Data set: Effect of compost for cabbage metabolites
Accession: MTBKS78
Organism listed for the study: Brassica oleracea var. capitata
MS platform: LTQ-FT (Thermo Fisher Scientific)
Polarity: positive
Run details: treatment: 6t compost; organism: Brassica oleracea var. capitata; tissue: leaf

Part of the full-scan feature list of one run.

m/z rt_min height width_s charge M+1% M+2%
810.400 2.79 1.3e5 12 2 92 -
376.038 2.79 1.3e5 10 1 14 91
267.950 2.79 7.0e4 7 - - -
265.954 2.82 6.2e4 9 - - -
307.994 2.82 5.6e4 14 1 20 109
309.004 2.85 9.6e4 18 - - -
304.641 2.85 5.4e4 12 - - -
308.001 2.93 5.1e5 12 - - -
308.001 3.02 5.9e5 7 - - -
311.995 3.02 1.5e5 9 - - -
265.954 3.02 5.2e4 7 - - -
378.036 3.13 6.3e4 11 - - -
308.001 3.25 2.5e5 16 - - -
810.417 3.57 8.5e5 6 2 87 -
308.001 3.57 7.0e5 6 1 13 78
235.180 3.57 2.7e5 21 1 18 -
376.038 3.57 1.1e5 16 1 14 -
311.001 3.57 8.9e4 6 - - -
818.415 3.57 7.6e4 6 2 72 -
540.613 3.57 7.2e4 5 3 72 -
304.642 3.57 6.0e4 5 2 21 -
265.954 3.57 6.0e4 6 1 9 94
609.238 3.57 5.4e4 6 1 18 -
376.038 3.76 6.0e4 7 - - -
810.416 3.93 5.7e5 12 - - -
609.257 3.93 1.8e5 10 1 25 -
810.373 3.93 1.3e5 10 2 87 -
609.269 3.93 1.1e5 7 - - -
307.998 3.93 1.1e5 10 - - -
810.399 3.93 1.0e5 12 2 106 -
376.038 3.93 9.1e4 10 - - -
309.995 3.93 8.2e4 10 - - -
307.994 3.93 7.2e4 10 1 14 81
309.004 3.93 6.4e4 12 - - -
267.951 3.93 5.1e4 7 - - -
235.179 3.93 5.0e4 15 - - -
810.416 4.07 5.2e5 7 2 93 -
311.001 4.07 7.2e4 7 - - -
818.414 4.07 5.6e4 7 2 68 -
235.180 4.26 1.3e5 7 - - -
